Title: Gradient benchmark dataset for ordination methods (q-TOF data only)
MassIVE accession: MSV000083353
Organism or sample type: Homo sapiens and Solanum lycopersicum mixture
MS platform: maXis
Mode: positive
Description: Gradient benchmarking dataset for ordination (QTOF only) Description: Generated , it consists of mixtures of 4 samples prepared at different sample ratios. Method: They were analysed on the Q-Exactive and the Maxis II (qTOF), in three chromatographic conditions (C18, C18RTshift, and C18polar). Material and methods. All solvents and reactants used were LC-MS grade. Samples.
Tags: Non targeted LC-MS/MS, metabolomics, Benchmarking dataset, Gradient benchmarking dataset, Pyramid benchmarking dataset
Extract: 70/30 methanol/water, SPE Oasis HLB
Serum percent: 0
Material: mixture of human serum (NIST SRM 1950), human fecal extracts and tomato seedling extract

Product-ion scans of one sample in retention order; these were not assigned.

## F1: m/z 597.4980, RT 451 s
       m/z   Relative
=====================
   95.0841         28
   97.0998         37
  107.0839         28
  109.0996         42
  111.1155         41
  123.1153         65
  133.1003         32
  141.1263        279
  142.1296         29
  147.1162         28
  161.1317         31
  165.1268         33
  175.1473         32
  179.1428         39
  179.1786         28
  181.1579         27
  193.1583         34
  235.2417         52
  245.2259        161
  246.2298         30
  253.2520        241
  254.2557         41
  263.2366        183
  264.2399         34
  281.2471        265
  282.2498         50
  299.2577        999
  300.2613        201

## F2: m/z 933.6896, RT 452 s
       m/z   Relative
=====================
  337.2046         52
  338.2095         10
  355.2153        234
  356.2187         42
  373.2262        112
  374.2292         20
  635.4554        999
  636.4592        366
  637.4614         71

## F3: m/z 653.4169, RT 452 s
       m/z   Relative
=====================
  189.0052         72
  203.0208         61
  215.0577        230
  217.0529         72
  243.0526         42
  271.0842        148
  273.0804         62
  284.0915         74
  285.0950         34
  289.0946        107
  291.0905         43
  297.0997         41
  298.1053         32
  299.1143        101
  301.1053         35
  351.1608         41
  353.1770        130
  355.1779         88
  369.1738         35
  370.1908         53
  371.1882        999
  372.1917        249
  373.1887        468
  374.1947         91
  375.1843        127
  391.1997        104
  393.1950         34
  651.4283         45

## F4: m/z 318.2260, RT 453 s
       m/z   Relative
=====================
   93.0688        242
   95.0831        591
   97.0986        265
  107.0850        399
  109.0998        228
  123.1153        489
  133.0989        291
  141.1280        393
  147.1141        169
  165.0905        999
  169.0498        178
  179.0674        230
  201.1124        354
  205.0749        263
  207.0882        211
  217.0761        396
  217.1096        485
  219.1253        553
  231.0866        241
  231.1237        172
  233.1069        178
  235.1171        266
  245.1410        454
  245.2240        218
  253.2518        276
  261.0958        167
  263.1487        227
  263.2330        180

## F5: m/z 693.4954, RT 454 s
       m/z   Relative
=====================
  215.0477         68
  217.0522         62
  245.2236         47
  291.0935         74
  299.1129         62
  301.1123         55
  321.2384        999
  322.2470        205
  337.2078         56
  355.2111        206
  372.1949         92
  373.1873        123
  373.2266        102
  374.1917         94
  375.1868        229
  377.1777         81
  392.2090         57
  393.1931         74
  393.2952        105
  395.1927        100
  395.2541        899
  396.2594        324
  397.2605         53
  413.2052         52
  571.4145         57
  635.4466         53
  691.3650        111
  691.4122         62

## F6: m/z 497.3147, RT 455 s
       m/z   Relative
=====================
   79.0450         20
   96.0902         16
   98.9830        413
  129.1009         21
  137.0294         16
  155.0095        999
  156.0118         75
  157.0184         23
  165.0851         17
  173.0248         50
  174.0198         22
  181.0827         20
  184.0722         21
  225.1131         20
  229.0502        105
  235.1615         24
  307.2976         17
  313.2514         22
  326.1833         17
  333.2382         27
  447.2496         17
  483.3135         19
  495.3446         48

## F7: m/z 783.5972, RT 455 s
       m/z   Relative
=====================
  184.0723         56
  321.2393         56
  321.2795         29
  322.2422         12
  483.3428         20
  484.3521        370
  485.3589        999
  486.3624        304
  487.3659         53

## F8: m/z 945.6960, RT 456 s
       m/z   Relative
=====================
  321.2778         42
  483.3436         45
  484.3525        999
  485.3586        710
  486.3608        134
  487.3609         13

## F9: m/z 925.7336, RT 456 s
       m/z   Relative
=====================
  165.0905        999
  166.0934        125
  205.1218         27
  275.2733         15
  293.2815         25
  427.3559         48
  428.3596         17
  445.3675        149
  446.3705         48

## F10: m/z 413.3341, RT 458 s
       m/z   Relative
=====================
   93.0668         34
  123.0829         48
  131.0858         42
  145.1033         40
  147.1194         37
  149.0919         48
  151.0753        277
  159.0806         63
  162.0667         55
  165.0898         61
  174.9900         30
  175.0739         27
  176.0802         56
  177.0906        999
  178.0951        115
  188.0847         28
  189.0889         94
  190.0926         41
  191.1059        268
  192.1110         79
  203.1062        145
  204.1121         27
  205.1195         68
  217.1191         40
  231.1394         59
  337.2059         51
  355.2178         84
  398.3111         51

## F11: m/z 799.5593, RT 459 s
       m/z   Relative
=====================
  107.0697         51
  184.0721        130
  199.1480         56
  321.2407         80
  337.2091        205
  338.2052         93
  353.1954         54
  355.2153        999
  356.2220        334
  369.2409         57
  373.2269        184
  374.2306         66
  379.2289         61
  444.2775         76
  483.3351         89
  484.3597         58
  485.3581         96
  497.3318         68
  499.3019         65
  499.3483         90
  499.3860         61
  501.2529         63
  501.2917         89
  501.3470        322
  502.3625        154
  503.3303         50
  796.5049         70
  797.3978         67

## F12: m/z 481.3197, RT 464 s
       m/z   Relative
=====================
   93.0700         18
  109.0874         17
  121.0612         18
  135.0776         17
  137.0590         17
  137.0921         26
  149.0944         17
  150.1059         17
  165.0907        999
  166.0939        152
  173.0656         16
  177.0927         20
  191.0992         21
  203.1069         17
  205.1235         74
  207.0995         26
  231.2005         17
  317.2493         98
  318.2191         16
  318.2477         54
  319.2597         18
  321.2760        314
  322.2808         15
  373.2998         16
  407.1777         17
  427.3438         20
  428.3592         16
  479.3493         20

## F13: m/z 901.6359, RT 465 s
       m/z   Relative
=====================
  151.0709         53
  165.0945        100
  179.1071         51
  253.1080         57
  257.0727         55
  275.2030        197
  350.1519         54
  435.3193        139
  437.1891        261
  437.3732         54
  438.2185        135
  438.2745        508
  439.2225         96
  439.2821        584
  440.2878        162
  441.2126         52
  441.2984         50
  443.2119         52
  481.3340         54
  483.3423         64
  484.3513        327
  485.3595        999
  486.3616        286
  487.3680         52
  603.3395         63

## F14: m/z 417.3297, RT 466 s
       m/z   Relative
=====================
  109.0629         51
  109.0990         22
  119.0810         31
  121.0999         22
  137.0582        999
  137.0924         22
  138.0620        105
  139.0680         28
  151.0752         33
  163.0706         32
  165.0889        136
  167.0068         14
  168.1012         16
  175.1126         15
  177.0909        161
  178.0977         19
  189.0887         33
  189.1155         17
  191.1071        111
  192.1040         26
  192.9763         24
  203.1780         19
  205.1220         19
  211.1451         15
  223.0973         19
  322.3103         14
  355.2242         26
  415.3291         16

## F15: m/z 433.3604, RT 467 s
       m/z   Relative
=====================
   96.0863         12
  102.9477         13
  105.0701         19
  107.0828         12
  123.0793         71
  135.0784         14
  137.0596         60
  144.0905         12
  151.0374         18
  151.0747        999
  152.0789        134
  161.0985         10
  161.1283         12
  163.0702         22
  163.1081         10
  166.0964         12
  173.0975         19
  176.0860         16
  177.0891         98
  178.0941         14
  189.0920         14
  191.1045        190
  192.1053         20
  199.1458         18
  205.1227        155
  206.1234         28
  219.1281         12
  317.2057         14

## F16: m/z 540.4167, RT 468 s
       m/z   Relative
=====================
   84.0791         22
   86.0917         29
  102.0898        119
  107.0869         16
  123.0806         26
  123.1147        179
  124.1177         21
  128.0876         16
  145.1057         20
  147.1170         25
  219.0447         20
  223.0629         29
  225.0432         29
  249.1867         16
  256.2627         33
  283.2622        450
  284.2653         61
  285.2713         19
  295.1271         17
  300.2931         17
  340.3195        999
  341.3240        206
  366.2870         25
  366.3392         62
  367.3430         21
  431.2318         19
  485.2793         17
  540.4234        124

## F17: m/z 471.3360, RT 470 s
       m/z   Relative
=====================
  123.0391        229
  133.1016        158
  135.0790        113
  135.1147        129
  163.0743        159
  173.0603        121
  187.1052        154
  191.0787        112
  191.1051        132
  203.0989        107
  213.0909        190
  321.2747        999
  322.2855        204
  469.3269        125

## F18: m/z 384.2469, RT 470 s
       m/z   Relative
=====================
  103.0543         59
  114.0637         34
  117.0689         26
  121.1009         28
  123.0436         31
  131.0472        164
  132.0538         49
  135.0433        999
  136.0481        111
  145.0667         23
  147.0784         19
  149.0583         34
  157.0627         25
  159.0793         32
  161.0581         92
  162.0710         18
  171.0818         23
  173.0601         44
  175.0737         48
  185.0598         28
  187.0764         70
  201.0908         33
  213.0903         18
  277.1777         19
  283.1686         29
  295.1973         51
  322.3114         30
  384.2510         99

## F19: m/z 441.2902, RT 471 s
       m/z   Relative
=====================
   95.0861         98
  119.0894         99
  131.0829         56
  133.1052        122
  135.1160         95
  147.1164         81
  149.0958        143
  151.1143         52
  159.0873        104
  159.1151         60
  161.1272         88
  165.0910        346
  171.1171         74
  173.1279         85
  183.1116         62
  189.1283        181
  189.1643         58
  201.1651        146
  203.1074         58
  205.1206        104
  217.2000         75
  227.1402         98
  257.0876         51
  314.2087         61
  317.2016         92
  425.3743         58
  439.2914         77
  441.2954        999

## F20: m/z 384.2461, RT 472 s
       m/z   Relative
=====================
  103.0531         41
  107.0485         13
  115.0551         12
  123.0433         37
  131.0476        168
  132.0495         17
  133.0617         14
  135.0431        999
  136.0452         91
  143.0452         13
  145.0626         39
  147.0782         18
  149.0576         25
  157.0641         35
  159.0405         19
  161.0586        102
  162.0609         13
  171.0792         14
  173.0585         37
  175.0745         65
  183.0815         13
  185.0595         13
  185.0987         15
  187.0749         72
  189.0895         16
  201.0906         22
  283.1679         45
  322.3098         13

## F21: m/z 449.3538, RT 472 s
       m/z   Relative
=====================
  109.0987         14
  123.0815         14
  135.0803         32
  136.0887         11
  149.0931         11
  151.0753        131
  152.0828         76
  153.0850         18
  163.1085         11
  164.0826        258
  165.0867         44
  173.0938         19
  176.0825         22
  189.0903        102
  190.0970         17
  191.1058        999
  192.1090        108
  193.1069         18
  203.1058         49
  205.1195         11
  217.1244         14
  218.1291         17
  231.1376         11
  412.3371         14
  429.3351         11
  430.3471         39
  431.3509         16

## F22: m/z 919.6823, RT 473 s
       m/z   Relative
=====================
  321.2772         25
  469.3303         25
  470.3368        185
  471.3443        999
  472.3478        292
  473.3512         50
  917.6822         16

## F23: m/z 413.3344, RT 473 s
       m/z   Relative
=====================
  123.0797         36
  135.0802         58
  151.0746        999
  152.0785         55
  161.1304         36
  162.0644         43
  165.0878         75
  171.1159         46
  175.0733         46
  175.1097         34
  176.0848         58
  177.0907        500
  177.1622         23
  178.0934         67
  187.1113         34
  189.0894        109
  189.1269         34
  190.0925         30
  191.1053        385
  192.1087         39
  193.1109         23
  202.1018         38
  203.1060        106
  205.1224        261
  206.1272         62
  217.1215        181
  219.1392         58
  413.3364         26

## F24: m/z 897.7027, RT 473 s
       m/z   Relative
=====================
  137.1333         13
  151.0746        251
  152.0795         14
  165.0901         17
  177.0899         77
  191.1078        111
  192.1109         20
  193.1210         12
  203.1074         59
  205.1212         59
  217.1246         43
  219.1360         11
  221.1180        105
  231.1380         35
  249.2554         12
  275.2784         18
  293.2844         23
  294.2878         12
  413.3426        140
  414.3435         58
  415.3501         14
  431.3518        999
  432.3532        260
  433.3609         33

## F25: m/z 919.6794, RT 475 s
       m/z   Relative
=====================
  155.0681         40
  193.0836         21
  213.0913         28
  284.1644         21
  321.2680         45
  322.2730         38
  439.1978         20
  469.3221         63
  470.3344        381
  471.2164         24
  471.3432        999
  472.3487        430
  473.3130         28
  473.3484         74
  483.3478         24
  485.3409         21
  486.2662         25
  917.6923         72

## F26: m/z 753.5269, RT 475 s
       m/z   Relative
=====================
  137.0607         19
  151.0764         20
  165.0896         82
  177.0379         25
  184.0710         24
  189.0914         21
  293.1806         18
  328.1476         43
  425.3521         26
  471.3498         28
  472.3526         18
  532.4072         17
  592.4366        999
  593.4395        399
  594.4456         98
  608.4329         39
  609.4326         22
  610.3806         19
  610.4451        213
  611.4504         91
  626.4399         32
  627.4449         22
  717.5191         52
  718.5175         31
  719.5327         18
  733.5247         28
  734.5125         17
  751.5262         18

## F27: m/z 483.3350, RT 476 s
       m/z   Relative
=====================
  121.0998         39
  151.0743         39
  165.0874         63
  170.9733         35
  187.0711         53
  189.1290         36
  193.0800         42
  195.1341         48
  201.0881         36
  205.1935         36
  221.1459         56
  225.1615         45
  237.1787         38
  269.0801         36
  277.1573         38
  319.2592        999
  320.2638        172
  321.2683         79
  337.2154         74
  341.1758         39
  353.1880         48
  397.2719         55
  397.3015         70
  443.3492        100
  444.3492         34
  481.2601         39
  481.3267        101
  481.3641        223

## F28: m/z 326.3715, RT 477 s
       m/z   Relative
=====================
  123.0404         49
  137.0559         51
  184.2033         94
  186.2204        999
  187.2240        201
  193.0479        191
  310.3135         81

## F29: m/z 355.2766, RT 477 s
       m/z   Relative
=====================
   95.0858        999
   97.0961        373
  107.0864        688
  109.0999        956
  133.0969        550
  147.1114        440
  160.0985        726
  161.1298        989
  175.0733        430
  245.2226        401
  282.3142        421
  353.3479        937

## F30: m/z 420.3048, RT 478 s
       m/z   Relative
=====================
   83.0845         58
   91.0545        146
  112.0720         58
  119.0510        141
  121.1055         48
  123.0424        343
  136.0733        999
  137.0752        151
  147.0433        113
  153.0512         53
  165.0526        495
  166.0538         83
  166.0947         50
  173.1297         48
  175.1458         43
  182.0788        407
  185.1355         61
  191.0721         61
  225.1212         44
  258.2015         45
  300.2477         47
  353.2831         60

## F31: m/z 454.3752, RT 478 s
       m/z   Relative
=====================
   88.0783         23
  109.0979         30
  137.0565         24
  137.1245         22
  147.0836         23
  151.0758         40
  153.0912         22
  155.0410         22
  157.1026         26
  159.0884         22
  165.0894         30
  169.1232         22
  171.1180         26
  173.0158         35
  173.1060        999
  174.1119        120
  175.1466         30
  187.1445         24
  190.1335        117
  191.1407         22
  191.1860         24
  199.1407         21
  201.1501         24
  205.1160         30
  309.9646         23
  313.8097         23
  319.1790         25
  454.3780         85

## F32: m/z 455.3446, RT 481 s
       m/z   Relative
=====================
  109.0981         81
  119.0837        218
  121.1008        139
  133.1015        167
  137.0597         93
  145.0984        177
  147.1160         87
  151.0736         95
  159.1173        108
  161.1317         67
  163.1470         90
  165.0893        102
  173.1067        999
  174.1077        100
  175.1461        163
  177.1661         81
  187.1496        320
  189.1643        121
  191.1788        124
  201.1619        622
  202.1676         95
  203.1756        136
  219.1752         70
  227.1773         66
  229.1933        110
  231.2072         63
  391.3336         66
  409.3414        132

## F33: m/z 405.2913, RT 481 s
       m/z   Relative
=====================
   96.0898         13
  123.0805         36
  135.0791         24
  139.0736         11
  149.0931         11
  150.0680         17
  151.0742        999
  152.0800        123
  163.1139         11
  164.0845         15
  165.0917         11
  175.1113         17
  175.1446         14
  177.0879         34
  188.1106         16
  189.0939         12
  189.1252         20
  191.1068        155
  192.1129         26
  205.1208         44
  359.3118         12
  386.2831         27
  387.2899         21
  403.2350         13

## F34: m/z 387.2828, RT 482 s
       m/z   Relative
=====================
  111.0419         45
  135.0793         49
  137.0330         44
  139.0762         29
  145.1006         41
  151.0745        369
  152.0767         41
  161.0595         45
  161.0921         31
  161.1317         31
  163.1149         34
  165.0895         36
  173.0906         65
  175.1115        271
  176.0854         83
  176.1188         37
  177.0916        288
  178.0918         40
  183.0619         34
  187.1139         30
  189.1267         70
  191.1063        999
  192.1061        112
  193.1054         36
  205.1212        320
  206.1269         33
  243.1787         31
  369.1968         30

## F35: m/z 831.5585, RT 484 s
       m/z   Relative
=====================
  123.0402         13
  145.1022         13
  155.0777         18
  156.0817         17
  206.0408         12
  270.1177         12
  277.2126         21
  426.2731        517
  427.1701         13
  427.2816        999
  427.3568         25
  428.2878        227
  429.2861         29
  463.2942         17
  464.3010         19
  574.3203         18
  575.3347         20
  828.5505         63
  829.5590        210
  830.0505         17
  831.5681         66

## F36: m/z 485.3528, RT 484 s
       m/z   Relative
=====================
   95.0815         68
  151.0754        115
  161.1313         58
  187.0862        136
  191.0712         66
  251.0030         54
  251.0762         51
  285.0854         58
  311.1875        161
  312.1956         74
  314.1382         64
  321.2772        999
  322.2792        340
  329.1997        265
  330.1929         58
  332.1481         73
  334.1540         83
  410.3061         52
  414.3023         53
  443.1850         65
  443.2493         79
  449.2640         92
  461.2542         77
  466.1819         61
  482.3672         64
  483.1771         51
  483.3563        215

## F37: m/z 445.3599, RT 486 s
       m/z   Relative
=====================
   97.1034         23
  107.0806         30
  109.0991         38
  119.0853         49
  123.1101         25
  133.1005         27
  137.0946         48
  137.1230         21
  138.0981         22
  149.0952        223
  149.1261         21
  150.0931         21
  151.0743        141
  159.1158         37
  161.1334         30
  165.0900        999
  166.0931        118
  177.0908         24
  179.1075         25
  187.1508         31
  189.1656         43
  191.1071        106
  203.1058         32
  205.1235         35
  206.1193         25
  311.1867         28
  329.1999         48
  443.3386         46

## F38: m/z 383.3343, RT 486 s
       m/z   Relative
=====================
   81.0682        130
   87.9945        117
   95.0833        169
  105.0732        131
  109.0979        168
  116.9649        134
  121.0975        169
  123.1170        168
  135.0430        118
  135.1196        137
  159.0889        115
  160.1023        760
  165.0900        118
  173.1055        999
  175.9911        130
  187.1239        147
  189.1293        134
  193.0372        172
  200.0070        142
  201.1371        149
  206.0989        124
  215.1543        243
  216.0825        131
  281.1042        124
  303.1773        204
  359.2509        147
  364.3238        199
  381.3275        192

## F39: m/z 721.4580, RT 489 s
       m/z   Relative
=====================
   81.0337        606
  184.0718        999
  209.0772        842
  223.1718        606
  299.1177        629
  367.0202        606
  377.2733        677
  437.1888        692
  466.2880        645
  511.3550        614
  663.4719        858

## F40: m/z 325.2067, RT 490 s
       m/z   Relative
=====================
   93.0684         92
  105.0707        118
  184.1979        125
  186.2209        999
  187.2267         95
  291.1480         85
  309.2742         87

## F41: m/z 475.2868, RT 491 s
       m/z   Relative
=====================
  104.1104         45
  105.0658         40
  123.1172         35
  137.0927         40
  144.9810         33
  147.1163         37
  152.0426         40
  163.1467         35
  165.0880         56
  173.1415         33
  179.1022         42
  185.1355         64
  191.1306         34
  211.1479         40
  251.0470        999
  252.0470        139
  271.1081         49
  279.2106         40
  307.1098        899
  308.1114        169
  319.1653         47
  363.1694        615
  364.1711        112
  419.2227         54

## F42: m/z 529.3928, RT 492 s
       m/z   Relative
=====================
  111.0800         52
  160.0752        999
  161.0756        100
  175.0864         66
  177.0987         70
  187.1393         51
  191.0964         57
  277.1491         56
  289.1757         48
  471.3375         53
  493.3381         63
  510.3739         68
  511.3853        163
  512.3779         64

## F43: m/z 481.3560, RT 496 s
       m/z   Relative
=====================
   95.0866        205
  133.0989        194
  160.0815        198
  163.1435        180
  166.0939        220
  175.1100        187
  177.1395        174
  179.1049        191
  193.0840        260
  225.0863        527
  226.0891        227
  229.1902        249
  259.1604        174
  280.3056        225
  315.2360        349
  319.2577        389
  321.2736        383
  383.3312        256
  397.3110        663
  398.3112        274
  399.3027        171
  437.1348        225
  451.3464        363
  452.3496        356
  479.3114        999
  479.3495        992

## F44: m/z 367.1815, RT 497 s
       m/z   Relative
=====================
  116.9733        296
  118.9766        111
  130.9975        178
  133.1021        107
  139.9990        111
  143.0012        149
  145.0129        174
  148.9592        300
  150.9588        165
  153.0188        220
  157.0112        169
  158.9936        183
  167.0379        117
  169.0149        102
  170.9948        224
  173.0103        228
  174.9897        999
  176.9874        367
  181.0495        180
  184.9872        117
  185.0065        160
  189.0044        802
  190.9994        225
  203.0191        189
  299.1299        186
  303.1476         99
  319.1656        161
  339.1650        140

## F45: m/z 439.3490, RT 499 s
       m/z   Relative
=====================
   95.0829        202
  107.0846        310
  109.0982        224
  119.0847        223
  121.0987        206
  123.1160        201
  133.0991        219
  135.1158        233
  147.1172        238
  149.1295        106
  159.1154        145
  161.1328        213
  163.1462        209
  167.1030        107
  173.1318         98
  175.1469        283
  177.1638        141
  189.1636        663
  191.1777        357
  201.1627        298
  203.1790        999
  204.1839        150
  205.1952        155
  215.1778        109
  217.1931        139
  231.2124        126
  235.1703         96
  283.2408         94

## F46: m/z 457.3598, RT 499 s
       m/z   Relative
=====================
  107.0837         55
  109.0995         60
  119.0848         76
  133.1002         73
  135.1159        101
  147.1163        107
  149.1317         47
  153.0911         42
  159.1161         37
  161.1323         83
  163.1477         70
  165.0909         57
  175.1460         55
  177.1614         53
  187.1468         41
  189.1630        280
  190.1656         52
  191.1786        448
  192.1817         79
  203.1792        999
  204.1820        163
  205.1930        103
  217.1940         80
  221.1898         43
  231.2051         50
  249.1851        115
  250.1825         37
  439.3602         40

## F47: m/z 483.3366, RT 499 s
       m/z   Relative
=====================
   99.0799         50
  109.0976         56
  133.1015         48
  157.1022         46
  165.0876         87
  189.1597         48
  209.0774         76
  223.0930         59
  225.0886        318
  226.0849         81
  227.1127         53
  299.1157         46
  319.2643        162
  320.2619         46
  321.2769        248
  363.1339         47
  383.3299        143
  384.3296         45
  397.3127        140
  398.3093         48
  451.3485        106
  452.3560         66
  481.2780         61
  481.3653        999

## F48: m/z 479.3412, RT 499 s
       m/z   Relative
=====================
   95.0875        249
  107.0855        202
  111.0789        362
  121.0991        194
  123.1186        325
  131.0813        198
  149.0953        359
  149.1311        270
  156.0859        210
  205.1208        999
  215.0636        225
  217.1572        202
  225.0807        400
  251.0507        259
  252.0424        196
  285.1735        198
  303.1844        552
  304.1864        192
  308.1133        584
  319.2602        368
  364.1752        325
  367.2956        215
  383.3355        421
  397.3098        359
  398.2998        221
  451.3496        229
  477.3052        214
  479.3445        976

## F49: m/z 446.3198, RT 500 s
       m/z   Relative
=====================
   95.0833         63
  105.0678         61
  107.0809         68
  121.1023        114
  123.0435        196
  135.1179        100
  136.0746        999
  137.0809        113
  147.0426        163
  147.1148         66
  149.0955        312
  151.0757        172
  165.0542        531
  165.0897        624
  165.1583         63
  168.0686         51
  182.0798        340
  189.1682         50
  191.1056        123
  192.1100         84
  205.1206        110
  206.1219         63
  209.0908         66
  213.1576         55
  237.1481         72
  279.2072         56
  443.3366         88
  444.3418         53

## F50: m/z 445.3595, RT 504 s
       m/z   Relative
=====================
  107.0844         28
  121.0981         14
  135.0779         13
  135.1185         24
  137.0948         86
  138.1018         19
  147.1167         15
  149.0956         97
  149.1299         20
  151.0778         20
  165.0903        999
  166.0673         15
  166.0938        115
  173.0953         14
  177.0896         56
  179.1030         13
  189.0895         51
  189.1302         21
  189.1626         16
  191.1051         22
  203.1062        175
  204.1101         45
  205.1190         44
  217.1235         23
  231.1369         16
  245.1518         13
  427.3497         19
  443.3398         49

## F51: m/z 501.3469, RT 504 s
       m/z   Relative
=====================
  119.0839         78
  145.0635        108
  173.0561        163
  174.0653         98
  187.1491         79
  203.1144         91
  251.0803         81
  264.0232         83
  281.1956         86
  326.2060         98
  499.3740        999
